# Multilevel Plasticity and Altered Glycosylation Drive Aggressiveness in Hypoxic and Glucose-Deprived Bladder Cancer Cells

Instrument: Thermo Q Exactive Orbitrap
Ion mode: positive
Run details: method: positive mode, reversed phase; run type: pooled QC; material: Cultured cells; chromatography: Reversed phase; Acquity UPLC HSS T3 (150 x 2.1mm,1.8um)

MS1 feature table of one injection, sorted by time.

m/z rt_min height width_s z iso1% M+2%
178.1590 8.38 5.1e4 5 - - -
548.5188 8.38 5.0e4 8 - - -
365.1358 8.40 2.9e5 12 - - -
349.1620 8.40 8.6e4 11 - - -
285.1307 8.40 4.3e4 9 - - -
193.1432 8.43 5.5e4 36 - - -
312.2531 8.45 1.9e5 5 - - -
464.3134 8.45 1.3e5 11 - - -
405.2586 8.45 1.0e5 5 - - -
356.2793 8.45 8.0e4 5 - - -
421.2323 8.47 2.7e5 7 - - -
219.6069 8.47 2.4e5 5 - - -
169.0458 8.47 2.3e5 122 - - -
343.1538 8.47 2.3e5 11 - - -
277.1798 8.47 1.7e5 5 - - -
199.0936 8.47 1.6e5 5 - - -
135.9804 8.47 1.6e5 8 - - -
105.0339 8.47 1.1e5 13 - - -
317.2086 8.47 1.1e5 5 - - -
360.1802 8.47 8.3e4 11 - - -
168.1382 8.47 5.8e4 58 - - -
183.1380 8.47 5.7e4 44 - - -
98.5157 8.47 4.2e4 7 - - -
257.9769 8.47 3.8e4 13 - - -
136.0647 8.49 1.7e5 22 - - -
286.2375 8.49 1.6e5 5 - - -
412.7772 8.49 1.1e5 97 2 42 -
518.4715 8.49 4.3e4 11 - - -
253.1797 8.51 4.6e4 25 - - -
774.5983 8.51 4.4e4 8 - - -
188.9577 8.54 7.1e4 97 - - -
152.9471 8.54 4.9e4 44 - - -
812.6123 8.54 4.9e4 22 - - -
261.2422 8.56 6.2e4 16 - - -
508.3761 8.56 5.9e4 7 - - -
167.1431 8.56 4.8e4 11 - - -
235.2055 8.56 4.5e4 16 - - -
271.1877 8.58 7.1e4 20 - - -
344.1854 8.58 6.6e4 5 - - -
265.1222 8.58 6.2e4 62 - - -
172.1332 8.58 5.4e4 19 - - -
193.9739 8.58 5.4e4 12 - - -
611.1830 8.58 5.2e4 9 - - -
194.0799 8.58 4.9e4 17 - - -
206.0996 8.58 4.7e4 12 - - -
102.1007 8.58 4.4e4 5 - - -
239.0701 8.60 2.6e5 7 - - -
397.0954 8.60 2.3e5 7 - - -
412.2478 8.60 2.3e5 7 - - -
259.1902 8.60 2.2e5 7 - - -
132.0808 8.60 1.9e5 12 - - -
647.2601 8.60 1.7e5 5 - - -
165.1274 8.60 6.9e4 17 - - -
195.1744 8.60 6.9e4 77 - - -
129.0528 8.60 6.0e4 45 - - -
806.5675 8.60 5.7e4 13 - - -
177.1024 8.60 5.3e4 25 - - -
546.5035 8.60 4.4e4 11 - - -
407.2574 8.60 4.2e4 7 - - -
369.2245 8.62 1.7e5 5 - - -
281.1721 8.62 7.8e4 5 - - -
456.4043 8.65 1.9e5 8 - - -
506.3602 8.65 7.3e4 11 - - -
84.5089 8.65 5.2e4 30 - - -
247.2055 8.67 6.2e4 17 - - -
114.0958 8.67 4.8e4 17 - - -
291.2295 8.69 1.4e5 5 - - -
134.0635 8.69 1.3e5 110 - - -
251.2003 8.69 1.2e5 7 - - -
747.6073 8.69 5.9e4 42 - - -
178.1589 8.69 5.0e4 15 - - -
324.2165 8.73 3.8e5 28 - - -
279.2876 8.73 3.5e5 8 - - -
287.0337 8.76 1.9e5 5 - - -
172.0517 8.76 1.6e5 8 - - -
388.1597 8.76 1.5e5 8 - - -
284.1658 8.76 1.1e5 20 - - -
192.5652 8.76 1.1e5 8 - - -
327.1185 8.76 1.0e5 6 - - -
240.1804 8.76 9.2e4 262 - - -
744.5513 8.76 7.4e4 105 - - -
230.0297 8.76 6.8e4 5 - - -
155.5286 8.78 3.4e5 8 - - -
347.1335 8.78 3.3e5 9 1 26 -
658.2518 8.78 2.9e5 6 - - -
305.6197 8.78 2.7e5 6 - - -
342.1670 8.78 2.7e5 10 - - -
625.2844 8.78 2.3e5 6 - - -
310.6564 8.78 2.0e5 5 - - -
326.1331 8.78 1.9e5 6 - - -
144.0206 8.78 1.8e5 6 - - -
280.1459 8.78 1.6e5 8 - - -
421.1275 8.78 1.6e5 12 - - -
371.1006 8.78 1.5e5 5 - - -
538.8447 8.78 1.4e5 8 2 58 -
361.2214 8.78 1.3e5 5 - - -
419.1129 8.78 1.3e5 8 - - -
431.0985 8.78 1.3e5 12 - - -
271.0558 8.78 1.3e5 6 - - -
163.0161 8.78 1.1e5 9 - - -
260.9823 8.78 1.1e5 5 - - -
326.1935 8.80 3.9e5 20 1 17 -
134.0600 8.80 3.3e5 8 - - -
378.0865 8.80 3.3e5 9 - - -
482.3234 8.80 1.7e5 5 - - -
164.0629 8.80 1.0e5 6 - - -
191.0701 8.80 8.6e4 6 - - -
209.0806 8.80 7.2e4 6 - - -
209.0883 8.82 3.8e5 10 - - -
149.0058 8.82 3.4e5 8 - - -
192.0942 8.82 2.7e5 9 - - -
147.5400 8.82 2.3e5 10 - - -
279.2067 8.82 2.3e5 6 - - -
378.2641 8.82 1.8e5 34 - - -
279.1027 8.82 1.7e5 5 - - -
207.5708 8.82 1.6e5 9 - - -
325.2200 8.82 9.6e4 20 - - -
273.1845 8.84 2.9e5 7 - - -
301.1118 8.86 1.3e5 16 - - -
228.2320 8.86 1.2e5 18 - - -
91.0281 8.86 9.8e4 19 - - -
270.9195 8.86 6.3e4 7 - - -
84.5088 8.86 6.1e4 10 - - -
128.1435 8.86 5.7e4 97 - - -
265.2158 8.86 5.5e4 27 - - -
576.5491 8.86 4.6e4 12 - - -
136.0638 8.89 1.6e5 25 - - -
385.7536 8.89 8.8e4 25 - - -
398.7616 8.89 8.2e4 16 - - -
412.7771 8.89 7.5e4 23 - - -
235.1692 8.89 6.6e4 78 - - -
239.9663 8.89 6.5e4 8 - - -
137.9983 8.89 6.4e4 19 - - -
181.0284 8.89 6.4e4 12 - - -
198.9784 8.89 6.3e4 17 - - -
129.9793 8.89 5.1e4 12 - - -
136.0313 8.91 3.3e5 10 - - -
99.5316 8.91 1.3e5 26 - - -
152.0359 8.91 7.7e4 21 - - -
225.0293 8.91 7.2e4 23 - - -
168.0253 8.91 6.6e4 23 - - -
136.0136 8.93 3.3e5 14 - - -
136.0163 8.93 1.6e5 64 - - -
524.3711 8.93 1.3e5 5 - - -
537.1656 8.93 8.1e4 107 - - -
200.2008 8.93 5.1e4 13 - - -
279.2315 8.95 7.4e4 37 - - -
207.1591 8.95 6.5e4 109 - - -
136.0299 8.97 3.8e5 35 - - -
307.2264 8.97 3.2e5 5 - - -
324.2530 8.97 2.7e5 7 - - -
279.1831 8.97 2.5e5 5 - - -
149.0183 8.97 1.8e5 17 - - -
102.1333 8.97 8.7e4 21 - - -
208.0393 8.97 8.7e4 21 - - -
84.0858 8.97 8.2e4 45 - - -
190.1224 8.97 4.4e4 21 - - -
283.2240 9.00 3.3e5 8 - - -
278.2687 9.00 2.8e5 7 - - -
107.0706 9.00 1.9e5 12 - - -
89.0603 9.00 8.3e4 97 - - -
327.2502 9.00 8.2e4 7 - - -
115.9643 9.00 6.8e4 28 - - -
227.2005 9.00 5.8e4 13 - - -
81.0705 9.00 5.6e4 73 - - -
94.5473 9.00 5.3e4 7 - - -
185.1146 9.02 6.0e4 77 - - -
498.4597 9.02 5.4e4 20 - - -
512.4147 9.02 5.0e4 13 - - -
170.1175 9.04 3.8e5 7 - - -
172.1331 9.04 3.6e5 7 - - -
153.0909 9.04 2.5e5 7 - - -
352.2459 9.04 2.1e5 8 - - -
84.0770 9.04 7.8e4 41 - - -
152.1068 9.04 6.1e4 8 - - -
273.2057 9.06 2.0e5 8 - - -
136.0041 9.06 6.8e4 21 - - -
124.0759 9.06 6.3e4 90 - - -
83.0862 9.06 4.9e4 43 - - -
149.0351 9.08 3.8e5 12 - - -
228.2321 9.08 2.9e5 7 - - -
336.3104 9.08 1.2e5 13 - - -
114.0992 9.08 1.2e5 16 - - -
90.0919 9.08 8.8e4 89 - - -
275.2580 9.08 6.8e4 21 - - -
189.1102 9.08 6.7e4 13 - - -
164.1263 9.08 6.5e4 68 - - -
380.3371 9.08 6.3e4 23 - - -
424.3628 9.08 6.2e4 17 - - -
538.1623 9.08 6.1e4 43 - - -
468.3889 9.08 5.6e4 15 - - -
114.0591 9.08 5.5e4 40 - - -
114.0957 9.08 5.1e4 62 - - -
436.3547 9.11 1.9e5 13 - - -
138.0912 9.11 6.9e4 109 - - -
193.1433 9.11 5.6e4 70 - - -
319.2838 9.13 5.7e4 15 - - -
139.0752 9.13 5.6e4 66 - - -
148.9754 9.15 1.2e5 28 - - -
268.0822 9.15 7.2e4 5 - - -
